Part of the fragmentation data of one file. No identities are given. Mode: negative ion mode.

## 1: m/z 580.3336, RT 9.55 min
<pre>
96.960	3
99.926	21
100.934	10
112.986	11
113.926	5
115.921	100
116.921	12
116.928	54
117.928	6
134.894	25
135.971	9
136.891	8
139.002	6
144.923	19
150.889	3
563.335	6
580.334	5
</pre>

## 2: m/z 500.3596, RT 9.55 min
<pre>
454.355	100
</pre>

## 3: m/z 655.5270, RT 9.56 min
<pre>
61.988	100
655.527	3
</pre>

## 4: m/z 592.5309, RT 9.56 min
<pre>
253.254	9
592.532	100
</pre>

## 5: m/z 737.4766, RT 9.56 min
<pre>
737.476	100
</pre>

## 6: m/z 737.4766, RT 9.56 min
<pre>
279.233	100
737.476	79
</pre>

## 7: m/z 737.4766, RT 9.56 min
<pre>
279.233	100
737.476	76
</pre>

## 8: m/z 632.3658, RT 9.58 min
<pre>
99.926	27
100.934	11
112.986	16
113.003	4
113.926	5
115.921	100
116.921	11
116.929	69
117.929	8
118.900	4
134.895	53
135.895	6
135.971	9
136.892	17
139.002	6
144.923	20
150.890	6
399.348	4
517.350	7
563.336	7
579.330	7
592.531	6
603.331	5
619.362	4
628.508	12
629.512	5
630.506	4
632.366	5
</pre>

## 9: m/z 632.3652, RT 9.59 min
<pre>
61.988	100
</pre>

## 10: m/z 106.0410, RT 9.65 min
<pre>
106.041	100
</pre>

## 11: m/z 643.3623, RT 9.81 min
<pre>
99.926	29
100.934	11
112.986	21
113.003	5
113.926	5
114.934	4
115.921	100
116.921	11
116.929	72
117.929	8
118.900	7
132.900	4
134.895	82
135.895	9
135.971	9
136.892	27
139.002	7
144.923	19
150.890	9
231.932	5
473.283	8
563.336	8
571.451	29
572.454	11
573.447	9
579.331	12
603.331	9
619.362	6
</pre>

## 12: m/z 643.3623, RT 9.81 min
<pre>
152.996	26
279.233	28
643.360	100
</pre>

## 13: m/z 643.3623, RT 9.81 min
<pre>
78.959	64
152.996	48
279.233	57
643.361	100
</pre>

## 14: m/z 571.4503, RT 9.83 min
<pre>
571.452	100
</pre>

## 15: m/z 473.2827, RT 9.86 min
<pre>
205.160	37
457.252	22
473.283	100
</pre>

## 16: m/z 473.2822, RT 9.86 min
<pre>
205.160	37
473.283	100
</pre>

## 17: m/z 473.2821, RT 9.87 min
<pre>
473.282	100
</pre>

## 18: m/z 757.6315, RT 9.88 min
<pre>
61.988	100
757.638	11
</pre>

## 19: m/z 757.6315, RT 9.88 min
<pre>
61.988	100
757.635	8
</pre>

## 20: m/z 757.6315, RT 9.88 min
<pre>
61.988	100
279.233	4
757.635	8
</pre>

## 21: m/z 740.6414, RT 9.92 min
<pre>
694.636	100
</pre>

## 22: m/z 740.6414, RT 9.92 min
<pre>
694.637	100
</pre>

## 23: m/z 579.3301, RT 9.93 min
<pre>
579.330	100
</pre>

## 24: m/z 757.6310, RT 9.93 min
<pre>
61.988	100
757.634	13
</pre>

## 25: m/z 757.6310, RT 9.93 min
<pre>
61.988	100
757.641	12
</pre>

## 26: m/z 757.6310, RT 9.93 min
<pre>
61.988	100
</pre>

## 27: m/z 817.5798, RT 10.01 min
<pre>
817.580	100
</pre>

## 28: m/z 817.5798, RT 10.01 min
<pre>
61.988	100
817.581	16
</pre>

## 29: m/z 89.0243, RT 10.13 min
<pre>
83.025	100
89.024	54
</pre>

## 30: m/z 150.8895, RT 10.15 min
<pre>
118.900	100
150.890	25
</pre>

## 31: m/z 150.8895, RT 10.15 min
<pre>
118.900	100
150.890	27
</pre>

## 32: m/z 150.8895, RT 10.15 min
<pre>
118.900	100
150.890	30
</pre>

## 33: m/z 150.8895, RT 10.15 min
<pre>
118.900	100
150.890	31
</pre>

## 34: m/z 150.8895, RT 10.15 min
<pre>
118.900	100
150.890	29
</pre>

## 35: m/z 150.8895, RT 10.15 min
<pre>
118.900	100
150.889	27
</pre>

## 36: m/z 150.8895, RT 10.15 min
<pre>
118.900	100
150.890	30
</pre>

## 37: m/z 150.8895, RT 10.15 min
<pre>
118.900	100
150.890	29
</pre>

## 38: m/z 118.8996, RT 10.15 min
<pre>
116.905	6
118.900	100
</pre>

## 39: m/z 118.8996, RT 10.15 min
<pre>
118.900	100
118.926	26
</pre>

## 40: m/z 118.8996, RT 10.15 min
<pre>
118.900	100
118.926	33
</pre>

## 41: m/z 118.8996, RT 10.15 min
<pre>
118.900	100
118.926	41
</pre>

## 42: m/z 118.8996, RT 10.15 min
<pre>
118.900	100
118.926	53
</pre>

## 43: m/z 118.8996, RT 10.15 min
<pre>
118.900	100
118.926	70
</pre>

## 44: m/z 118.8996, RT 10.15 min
<pre>
118.900	100
118.926	88
</pre>

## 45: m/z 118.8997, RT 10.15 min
<pre>
101.924	20
118.900	100
</pre>

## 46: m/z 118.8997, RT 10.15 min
<pre>
118.900	100
118.926	42
</pre>

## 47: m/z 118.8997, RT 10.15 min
<pre>
118.900	100
118.926	49
</pre>

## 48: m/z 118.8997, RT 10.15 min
<pre>
118.900	100
118.926	66
</pre>

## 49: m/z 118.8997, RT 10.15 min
<pre>
118.900	84
118.926	100
</pre>

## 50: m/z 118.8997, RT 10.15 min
<pre>
118.900	92
118.926	100
</pre>

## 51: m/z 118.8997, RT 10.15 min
<pre>
118.900	73
118.926	100
</pre>
